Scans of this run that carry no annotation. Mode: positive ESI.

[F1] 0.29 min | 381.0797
Mass,RelativeIntensity
85.0270,23
116.0710,868
117.0749,32
118.0861,33
127.0387,27
143.0135,30
160.0776,70
166.0841,21
170.0472,28
176.0723,22
184.0923,25
189.1212,22
202.1078,57
203.0264,29
207.0523,26
218.0807,36
220.1177,73
221.1327,31
222.0748,58
233.0258,31
241.1561,31
245.0493,22
322.1276,44
337.0632,27
363.2561,24
379.0648,23
379.1565,30
381.0798,999

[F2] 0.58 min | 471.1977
Mass,RelativeIntensity
85.0259,41
118.0644,22
127.0401,20
129.0535,41
132.0784,23
136.0609,75
144.0770,37
145.0504,21
146.0603,247
147.0442,23
147.0624,72
159.0901,55
163.0399,176
170.0565,23
177.0506,23
188.0709,999
189.0505,18
189.0730,120
203.0521,42
203.1338,22
205.0980,999
206.1017,128
207.1078,30
268.1096,32
291.0685,18
325.0934,66
326.0928,28
347.0943,19

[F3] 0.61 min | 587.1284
Mass,RelativeIntensity
138.0646,124
152.0592,124
196.1197,98
200.9840,132
203.0577,118
215.9803,98
216.9816,211
234.9900,339
242.9928,98
261.0809,96
263.0466,140
275.0227,999
276.0240,168
276.9984,102
289.0874,267
301.0304,209
303.0186,203
318.0608,100
318.1646,134
320.0248,215
321.0276,415
339.0362,245
340.0435,104
425.0668,225
483.0779,199
497.0827,100
585.1234,102
587.1251,251

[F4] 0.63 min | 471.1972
Mass,RelativeIntensity
85.0279,18
118.0648,75
120.0803,10
127.0392,25
137.0492,14
143.0707,12
144.0798,40
145.0511,16
145.0811,25
146.0595,222
147.0629,20
159.0896,26
163.0379,150
170.0587,25
188.0712,797
189.0729,121
190.0719,19
204.1364,12
205.0978,999
206.1016,87
207.1046,17
275.0177,13
289.0894,18
325.0903,43

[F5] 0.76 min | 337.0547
Mass,RelativeIntensity
86.0968,60
105.0321,62
120.0803,168
121.0251,62
127.0494,62
128.0369,90
137.0971,99
141.0938,67
147.0130,73
147.0456,144
155.0341,135
156.1139,75
157.1066,65
160.0622,75
162.0225,62
173.0694,69
178.0058,67
187.0331,88
199.1000,82
203.1250,71
229.0230,82
248.1165,84
267.0716,69
268.0046,77
301.0287,65
321.0634,64
335.0637,90
337.0576,999

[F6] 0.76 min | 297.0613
Mass,RelativeIntensity
83.0097,85
85.0300,259
99.0421,165
105.0334,999
106.0381,90
106.0534,120
107.0835,82
119.0715,85
120.0812,382
123.0435,90
124.0367,87
136.0413,165
136.0580,85
137.0791,94
147.0482,99
152.0561,92
163.0351,160
166.0915,151
167.0786,104
180.0972,111
193.0295,118
197.0785,139
209.0785,82
213.0249,92
227.0916,92
259.0730,101
271.0211,104
287.0152,99

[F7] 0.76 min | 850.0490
Mass,RelativeIntensity
147.0442,68
165.9453,42
167.0748,41
171.0113,37
175.9893,118
177.0576,36
192.0658,38
195.0680,36
226.9298,39
238.1055,63
248.9102,61
268.9078,41
299.9348,44
319.9320,48
321.0724,38
363.9741,51
391.0317,48
477.1895,47
494.5021,38
523.1390,66
559.0007,37
594.5338,37
675.9938,128
759.0732,38
808.0010,999
808.0807,60
809.0019,102
850.0382,95

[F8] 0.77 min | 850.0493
Mass,RelativeIntensity
120.0022,38
165.9413,43
197.0367,36
214.9155,42
217.1299,36
226.0415,36
232.0754,36
232.9213,60
236.9575,37
248.9268,41
261.8939,37
297.9401,45
309.0846,38
318.9153,41
327.9925,44
343.0178,45
356.0809,38
416.1807,48
436.0891,43
474.1543,45
482.0175,38
493.1411,105
538.1036,49
675.9798,90
693.9957,51
767.0126,43
808.0035,999
808.9994,104

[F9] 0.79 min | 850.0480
Mass,RelativeIntensity
146.0627,63
149.0591,50
158.0865,51
166.0939,49
175.0431,48
227.9361,73
232.9129,50
237.9382,51
248.9155,130
313.0558,65
317.9374,102
337.9360,46
353.0817,60
362.0088,51
389.0154,80
421.1884,53
467.1725,53
493.1217,48
535.0195,70
548.1082,56
563.9625,54
650.0569,74
675.9677,56
679.6447,70
807.9996,999
808.9689,110
808.9898,123
850.0555,205

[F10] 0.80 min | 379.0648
Mass,RelativeIntensity
90.0584,54
105.0338,56
121.0322,76
129.0554,38
131.0763,42
136.0602,55
137.0667,40
147.0471,210
151.0395,86
156.0757,45
157.0475,43
169.0246,96
170.0697,38
199.0560,50
200.0686,55
215.0144,64
219.1226,38
220.1203,129
233.0284,414
234.0264,44
301.0168,38
317.9834,37
339.6646,38
360.1145,48
361.0521,45
377.0765,56
377.1378,147
379.0681,999

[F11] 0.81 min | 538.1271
Mass,RelativeIntensity
92.0590,120
119.0766,126
120.0802,331
121.0633,126
131.0421,214
134.0530,146
146.0587,305
147.0462,305
155.0833,123
166.0883,999
179.0552,123
188.0700,422
189.0770,272
190.0529,264
205.0955,270
207.0695,726
208.0675,231
231.0428,182
233.0567,123
289.0365,217
289.1017,126
306.0620,161
334.0552,310
337.0616,284
379.0644,226
409.0872,337
461.0434,161
482.0212,126

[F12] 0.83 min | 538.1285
Mass,RelativeIntensity
119.0504,328
120.0818,215
146.0651,152
147.0407,410
151.0379,185
166.0854,328
181.0614,341
188.0699,609
199.1307,149
205.0952,420
205.9850,152
207.0655,999
208.0611,218
224.0555,364
231.0445,450
260.9983,179
261.0373,185
306.0572,275
308.0976,228
334.0538,652
335.0541,321
337.0595,192
347.1307,146
353.0866,159
379.0606,159
409.0996,380
411.0778,155
538.1235,850

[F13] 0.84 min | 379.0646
Mass,RelativeIntensity
86.0975,44
117.0574,33
119.0469,55
129.0563,40
144.0985,38
147.0455,112
151.0369,67
157.0507,74
158.0840,44
169.0263,90
173.9715,37
197.0915,37
203.1309,36
220.1185,128
220.1469,33
225.1188,40
231.0265,39
231.0774,50
233.0234,300
234.0287,131
240.1417,42
258.0779,36
323.0970,36
324.2136,39
338.0705,37
360.2393,40
377.1446,86
379.0650,999

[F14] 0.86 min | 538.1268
Mass,RelativeIntensity
76.0224,140
127.0340,168
131.9927,140
141.0005,136
147.0408,210
155.0859,133
160.0162,136
161.0673,154
167.0908,133
181.0583,230
188.0727,325
189.0857,171
201.0096,147
205.0986,241
207.0691,692
220.0777,140
224.0563,189
231.0445,506
271.0240,140
289.0360,164
306.0573,450
334.0620,220
336.0502,213
360.1187,161
386.2907,189
409.0866,339
469.0950,140
538.1314,999

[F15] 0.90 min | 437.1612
Mass,RelativeIntensity
85.0259,97
112.0368,84
136.8986,80
138.0538,84
144.0493,107
147.0461,169
147.0850,103
159.1150,107
188.0777,132
192.0672,218
205.0190,80
205.0985,88
230.0972,90
257.0303,88
270.1569,90
277.0436,92
299.0461,80
304.0527,82
315.0124,82
342.0397,90
348.1721,80
355.0378,84
373.1115,136
383.0796,127
400.6669,90
411.1197,113
419.1375,88
437.1586,999

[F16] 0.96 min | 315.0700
Mass,RelativeIntensity
105.0335,999
121.0271,304
123.0422,90
136.0768,72
137.1270,47
153.0558,174
154.0513,114
157.1138,56
162.0271,46
163.0761,46
173.1050,48
173.1277,99
181.0443,46
195.0639,251
200.1427,46
207.0850,51
209.0512,65
216.9483,46
222.0107,51
229.0121,55
229.0758,48
230.0466,67
233.0279,91
241.1419,51
249.0754,51
252.0717,58
292.9510,47
313.1009,57

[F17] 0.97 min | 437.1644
Mass,RelativeIntensity
85.0290,76
106.0786,131
112.0858,86
117.0593,88
123.0705,108
144.0451,82
146.0570,110
147.0450,99
147.0642,82
152.0576,103
163.0372,88
177.0585,74
190.0837,84
192.0636,145
205.1084,164
244.9893,88
274.0764,108
289.0495,82
297.0826,76
304.1208,80
328.1614,82
337.0929,80
351.1201,118
358.0669,114
373.0552,76
373.1425,107
397.1866,120
437.1613,999

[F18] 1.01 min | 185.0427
Mass,RelativeIntensity
86.0958,81
88.9344,55
97.9729,64
98.9729,111
103.9483,45
112.0208,59
115.0498,59
115.9597,86
118.0638,64
125.0009,59
131.9143,23
131.9588,59
140.0191,47
142.9565,50
143.0219,88
157.0030,59
159.9744,77
167.0430,57
170.0678,54
185.0429,999

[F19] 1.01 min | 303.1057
Mass,RelativeIntensity
88.0417,117
102.0541,101
111.1168,123
121.0644,101
127.0475,109
134.0630,123
135.0777,112
142.0571,104
146.0613,175
148.0495,115
151.0352,153
158.0589,145
169.0337,96
172.0746,213
173.0911,106
175.1121,106
178.0532,156
185.1631,115
186.1117,106
189.0527,117
198.9781,128
213.1572,101
227.1780,139
259.0995,104
285.1131,109
299.0270,98
301.1206,136
303.1066,999

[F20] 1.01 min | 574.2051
Mass,RelativeIntensity
90.0531,43
101.0591,43
115.0782,52
145.0259,43
146.0593,257
147.0424,182
148.0429,47
159.0898,120
162.0837,52
188.0708,999
189.0756,67
203.1349,45
205.0977,753
206.1023,152
208.0617,74
220.0238,43
220.1178,143
224.0507,43
243.0622,48
260.0559,43
274.0901,46
319.0475,44
355.9799,47
368.1450,46
381.2085,47
413.0493,48
415.1400,44
420.5123,49

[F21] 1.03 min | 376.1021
Mass,RelativeIntensity
86.1009,25
115.9878,23
119.0493,67
119.0825,23
121.0305,43
127.0383,26
129.0651,23
136.0611,404
137.0240,23
147.0448,999
148.0488,89
151.0396,23
154.0729,28
169.0087,23
169.0297,56
177.0111,36
177.0499,27
177.0885,28
195.1430,33
201.1307,48
205.0947,28
207.1125,25
233.0256,165
241.0482,42
319.0524,27
374.1449,31
374.2239,26
376.1051,180

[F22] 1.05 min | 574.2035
Mass,RelativeIntensity
118.0656,53
121.0285,51
143.0737,62
144.0790,78
146.0613,138
147.0448,35
170.0607,85
188.0704,999
189.0744,123
190.0750,36
201.0023,35
205.0984,748
206.1016,117
208.0617,47
233.0267,42
244.1601,38
261.1469,37
261.9353,37
293.1256,31
300.1511,39
332.0907,40
363.0109,44
389.0854,36
409.0822,49
415.0940,32
444.0732,34
545.7641,31
557.3295,34

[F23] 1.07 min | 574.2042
Mass,RelativeIntensity
115.0543,34
118.0635,39
119.0305,28
142.0656,27
144.0818,66
146.0597,288
147.0471,67
147.0634,51
159.0928,55
160.0758,23
163.0639,30
170.0583,38
188.0703,716
189.0750,132
190.1999,24
203.0710,23
205.0975,999
206.1015,86
208.0580,37
213.1264,50
218.0828,27
220.1183,33
245.0622,39
247.1361,41
260.0526,25
290.0761,26
398.7779,39
570.5015,26

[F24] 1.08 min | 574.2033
Mass,RelativeIntensity
91.0392,19
113.0605,19
115.0569,27
118.0659,87
132.0816,52
143.0728,20
144.0829,54
146.0589,402
147.0430,39
147.0629,53
159.0928,23
170.0593,31
182.1340,19
188.0709,999
189.0787,63
205.0968,866
206.0985,126
208.0578,32
242.1008,22
261.0667,22
299.0741,20
304.1935,19
333.0989,22
337.0518,32
356.9294,19
483.2062,20
504.2740,24
572.2007,32

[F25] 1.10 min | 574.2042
Mass,RelativeIntensity
86.0957,20
89.1089,19
117.0689,18
118.0669,32
119.0500,24
132.0825,28
132.1014,14
144.0811,38
146.0601,428
147.0516,43
159.0912,37
167.0063,15
170.0602,15
188.0709,999
189.0754,149
190.0502,30
190.0748,18
201.0082,14
203.1442,18
205.0976,959
206.1021,123
207.0825,13
207.1058,14
208.0598,34
226.0773,12
334.1180,16
389.0854,15
572.2036,17

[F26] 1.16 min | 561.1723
Mass,RelativeIntensity
109.0297,12
118.0637,46
127.0403,18
129.1018,14
132.0793,18
144.0810,32
146.0597,271
147.0453,28
147.0660,24
159.0927,39
163.0401,15
170.0605,25
177.0484,29
185.0969,28
188.0709,999
189.0750,74
192.0664,51
202.9889,11
205.0438,12
205.0979,768
206.1014,120
207.0681,11
246.1744,12
264.0956,13
265.1543,18
294.0749,22
294.1165,12
558.2007,12

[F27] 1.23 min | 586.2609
Mass,RelativeIntensity
85.0275,13
90.0554,42
99.0814,15
116.0348,20
116.0725,16
118.0658,48
142.0877,17
146.0595,92
147.0460,39
165.0500,12
184.0960,63
188.0710,330
189.0723,13
192.0656,12
202.1075,88
203.1124,21
205.0976,161
206.0996,14
219.0196,16
220.1182,999
221.1219,87
231.1712,15
273.0752,12
379.0657,18
382.1714,225
383.1713,43
584.2077,24
584.2928,17

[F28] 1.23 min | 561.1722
Mass,RelativeIntensity
117.0562,16
118.0657,61
132.0818,16
142.0651,12
143.0722,11
144.0810,43
146.0594,285
147.0439,21
147.0633,25
159.0939,36
160.0929,14
170.0607,29
188.0709,999
189.0741,146
190.0770,13
192.0668,23
205.0978,982
206.1009,97
207.1036,16
559.2382,11

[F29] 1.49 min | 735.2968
Mass,RelativeIntensity
119.0500,26
129.1025,17
136.0753,17
145.0294,76
146.0339,18
147.0443,300
148.0473,45
149.0576,40
159.1161,18
169.0273,76
177.0543,472
178.0579,58
187.0196,18
193.0466,21
201.0564,17
209.1002,17
215.0167,20
218.0839,25
233.0260,346
248.1258,19
265.1550,586
266.1576,153
267.1614,28
285.0138,18
377.1114,17
379.0642,999
380.0671,232
381.0750,28

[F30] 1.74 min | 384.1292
Mass,RelativeIntensity
119.0514,23
121.0295,42
127.0400,22
146.1011,21
147.0439,45
150.0619,22
151.0764,47
159.0872,55
159.1204,24
175.0401,24
177.0544,153
185.0954,26
187.1117,54
188.1171,29
202.1658,22
205.0833,23
205.1170,39
207.0547,196
207.1395,36
208.0584,26
220.9860,25
221.0891,35
222.0773,999
223.0786,165
224.0821,26
251.0762,21
263.0823,23
384.1275,46

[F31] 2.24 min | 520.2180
Mass,RelativeIntensity
85.0293,33
109.0283,29
119.0490,76
121.0276,31
121.0642,254
127.0391,33
133.1028,48
147.0441,93
148.0515,33
152.1058,122
159.1167,60
160.0755,63
175.0378,412
176.0419,83
178.0510,47
181.0486,33
193.1204,47
194.1187,31
195.0641,43
207.0658,999
208.0678,87
213.0773,239
342.2096,40
351.1048,36
369.1214,73
517.1871,35
518.2947,85
520.2189,633

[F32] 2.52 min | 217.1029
Mass,RelativeIntensity
81.0331,16
100.0812,18
103.0563,33
111.0868,23
117.0643,22
121.0645,695
122.0692,83
123.0728,16
134.0608,999
135.0649,81
138.0938,18
145.1086,33
146.0691,16
152.0751,31
159.0827,15
159.1155,44
163.0765,16
163.1152,15
172.0334,24
173.1610,16
175.1076,15
177.1263,16
189.0972,27
189.1624,28
191.0700,16
201.0864,18
201.1665,33
217.1010,57

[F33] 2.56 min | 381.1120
Mass,RelativeIntensity
133.1035,10
136.0414,12
147.1168,24
175.0374,12
190.0514,109
191.0541,24
191.1137,11
196.0758,11
201.1648,16
202.0474,24
203.0712,14
203.1791,74
204.0694,14
214.0855,18
218.0811,18
232.0961,49
242.0825,49
247.0994,10
260.0921,999
261.0953,129
262.1033,28
381.1144,133

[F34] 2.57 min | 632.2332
Mass,RelativeIntensity
160.0749,10
175.0410,12
177.0774,13
204.0654,35
205.0724,75
206.0784,14
207.0661,32
219.0894,41
220.0970,84
246.1129,26
249.0991,16
262.1082,13
264.1235,999
265.1270,156
266.1271,22
630.2336,10
632.2341,332

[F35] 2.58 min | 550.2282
Mass,RelativeIntensity
105.0333,302
106.0373,20
121.0650,19
134.0617,15
173.0875,27
175.0407,33
177.0492,39
192.0640,46
200.0712,88
203.0708,18
205.0465,16
207.0652,33
208.0649,15
218.0808,102
219.0779,27
219.1775,20
221.1917,35
223.0975,18
224.1074,999
225.1111,158
242.1181,655
243.1237,91
244.1227,28
344.1132,43
362.1277,35
404.1742,32
405.1751,16
548.1776,26

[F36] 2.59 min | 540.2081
Mass,RelativeIntensity
105.0323,32
134.0598,999
135.0641,70
147.0455,32
152.0707,39
153.0745,22
167.0696,65
175.0391,170
176.0453,26
177.0545,21
203.0717,25
207.0660,159
208.0641,47
217.0876,30
218.0804,21
224.1099,43
227.0891,143
245.0811,422
246.0854,92
247.0956,46
278.1008,22
296.1138,244
297.1154,25
314.1231,83
492.1866,23
537.1784,35
538.2267,38
540.2039,50

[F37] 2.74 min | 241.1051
Mass,RelativeIntensity
100.0472,9
105.0362,19
107.0820,8
124.9939,11
128.9656,8
134.0589,11
134.1047,14
141.0724,11
158.0578,9
158.9901,11
171.0829,10
178.0766,7
179.1541,14
183.1520,8
185.0968,8
186.9897,9
191.0077,11
195.1005,11
205.0456,6
220.9929,7
222.1029,12
223.1010,9
223.1239,9
225.1501,11
226.9847,10
239.0862,9
241.1052,999

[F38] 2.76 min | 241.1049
Mass,RelativeIntensity
116.0373,19
124.9883,24
131.0039,30
141.0904,15
155.0737,19
160.0251,15
163.0717,22
168.0797,14
169.0626,14
183.1447,24
184.0786,21
185.0966,19
186.0128,18
186.1355,22
193.1571,20
198.0143,13
200.0674,47
201.0574,14
212.0728,18
223.0728,15
223.1709,17
224.1719,20
225.0731,17
227.0934,20
228.1010,26
239.0912,39
239.1266,14
241.1058,999

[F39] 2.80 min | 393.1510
Mass,RelativeIntensity
144.0842,39
147.0462,39
160.0762,38
172.0745,103
175.0394,957
176.0412,137
188.0717,43
189.0541,67
202.0866,245
203.0895,46
212.1079,39
213.1174,35
227.0315,36
228.0435,35
231.0673,38
231.1025,865
232.1048,150
239.0953,80
240.1038,120
244.1349,133
254.1197,67
255.1263,88
257.1403,46
272.1294,999
273.1318,200
375.1385,962
376.1412,186
377.1333,64

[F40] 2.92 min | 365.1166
Mass,RelativeIntensity
83.0493,15
119.0475,18
120.0454,32
121.0293,33
145.0318,24
146.0268,15
147.0452,42
158.0698,17
167.0770,20
174.0550,119
175.0395,24
180.0842,23
186.0546,36
198.0926,60
202.0499,15
202.0848,65
205.0552,14
207.0652,19
208.0696,15
216.0971,16
226.0886,46
227.0867,15
234.1049,16
244.0967,999
245.0996,169
301.0278,14
350.1562,20
365.1149,104

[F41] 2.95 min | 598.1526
Mass,RelativeIntensity
121.0279,48
130.0489,45
177.0334,153
179.0475,76
189.0558,57
207.0667,145
229.0885,56
230.0395,66
231.0451,86
243.1017,85
258.0353,146
272.0911,229
273.0589,999
273.0948,44
274.0634,254
275.0589,50
305.0298,44
306.0768,75
451.1001,248
452.0992,64
453.0969,47
505.1075,51
506.1185,48
580.1423,521
581.1452,148
582.1411,81
596.2012,118
598.1523,95

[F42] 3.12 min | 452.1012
Mass,RelativeIntensity
175.0392,130
176.0439,15
187.0396,81
203.0705,999
204.0741,106
205.0842,33
206.0827,18
208.0291,35
245.0817,321
246.0849,49
273.0635,138
274.0664,23
288.0872,246
289.0903,46
290.1375,21
450.1399,31
452.1004,24

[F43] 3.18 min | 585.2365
Mass,RelativeIntensity
119.0844,152
143.0825,158
147.1152,199
175.0369,228
177.0546,186
178.0551,173
179.0700,273
200.0686,192
207.0650,999
216.1272,288
218.0807,242
242.1161,475
256.1347,157
274.0727,917
275.0820,200
289.1292,204
303.2282,202
381.2363,175
409.2377,250
410.2432,184
427.2478,562
436.1368,299
445.2568,520
446.2623,220
505.2855,294
543.2150,160
582.1984,234
583.1973,196

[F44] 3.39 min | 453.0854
Mass,RelativeIntensity
131.0491,12
147.0439,25
175.0389,224
176.0412,11
187.0394,107
188.0409,14
203.0706,999
204.0747,159
205.0794,12
245.0812,311
246.0844,36
247.0869,12
259.0422,11
273.0637,12
288.0858,38
453.0836,11

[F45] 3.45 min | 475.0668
Mass,RelativeIntensity
126.9987,20
136.0393,14
137.0604,10
149.0937,9
173.1335,9
175.0397,41
179.0720,8
187.0362,12
191.0325,9
195.0790,10
203.0698,190
204.0725,32
205.0760,17
220.0964,26
230.9940,14
245.0799,15
267.0634,184
268.0645,46
285.0733,67
340.1172,17
343.0613,29
371.0587,61
372.0626,23
389.0595,14
431.0804,11
472.1426,18
473.2435,11
475.0675,999

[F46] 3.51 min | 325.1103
Mass,RelativeIntensity
85.0276,35
91.0544,43
116.0478,40
121.1029,35
134.0601,999
135.0651,128
137.0603,43
145.0467,57
158.0359,43
160.0759,304
165.1027,67
177.0700,33
191.1187,77
211.0714,33
222.0646,37
233.0581,41
234.0693,35
247.0720,33
264.0796,35
265.0821,111
266.0890,53
277.0466,40
292.0693,34
293.0794,53
307.0991,81
308.1065,33
323.1398,43
325.1132,254

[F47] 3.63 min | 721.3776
Mass,RelativeIntensity
147.0416,27
161.0955,19
175.0396,31
176.0449,19
176.0690,27
177.0506,19
203.0702,46
207.0666,87
234.1176,20
245.0835,26
272.1273,32
353.0822,54
369.1057,25
376.6639,19
381.1066,24
523.2999,26
541.3053,24
559.3228,23
560.3234,29
561.1992,34
701.3525,45
703.3716,58
704.3283,18
704.3776,41
718.3491,60
719.2787,22
719.3630,385
721.3766,999

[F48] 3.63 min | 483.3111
Mass,RelativeIntensity
93.0714,416
115.0560,642
120.0475,475
121.0295,448
121.0625,407
131.0850,610
133.1019,999
147.1153,714
161.1358,439
171.1165,547
173.1307,570
192.0661,389
199.1466,470
203.1422,389
217.1601,506
219.1749,434
233.0763,556
264.1300,407
272.1237,515
273.1330,642
275.0921,380
276.0983,646
380.1666,416
414.1310,538
420.2988,457
465.2951,411
481.3043,493
483.3175,959

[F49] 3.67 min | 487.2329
Mass,RelativeIntensity
119.0871,211
147.0790,265
157.1004,291
159.1173,353
169.1010,419
171.1175,283
181.1017,254
183.1151,324
197.1308,343
199.1112,357
209.1338,269
219.1153,293
219.1732,371
225.1327,215
237.1090,256
277.1555,228
282.1559,232
297.1671,343
399.2139,207
405.2054,343
423.2177,466
425.2249,226
433.2010,336
441.2225,525
451.2204,474
469.2237,673
470.2346,505
487.2291,999

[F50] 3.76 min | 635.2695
Mass,RelativeIntensity
95.0483,147
145.0495,197
151.0393,286
159.1166,145
161.0587,198
169.1010,181
175.0385,444
176.0766,197
177.0555,150
181.0968,150
207.0654,999
215.1406,222
245.0871,224
290.1358,187
304.0322,160
351.2530,358
367.1924,361
369.1193,299
385.1981,310
387.2749,165
393.0752,152
454.1982,145
455.2019,229
473.2177,205
617.2588,150
632.2794,168
633.2271,288
635.2753,687

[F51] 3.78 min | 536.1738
Mass,RelativeIntensity
114.1281,59
130.0649,50
177.0526,46
212.0698,102
213.0896,56
221.0815,60
233.1065,75
242.0840,48
242.1170,999
243.1206,186
265.1551,45
270.1121,222
271.1203,91
272.1241,44
273.0629,100
274.0649,52
288.0872,487
288.1223,934
289.0909,149
289.1248,79
290.0925,62
290.1307,513
291.1319,83
356.0247,88
374.0358,63
417.2646,59
477.2844,87
534.2169,72

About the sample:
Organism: Citrus sinensis
Acquired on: maXis 4G
Preparation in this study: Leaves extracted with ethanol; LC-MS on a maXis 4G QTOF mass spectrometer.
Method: maXis 4G LC-MS
Extract: ethanol
Material: leaf
Data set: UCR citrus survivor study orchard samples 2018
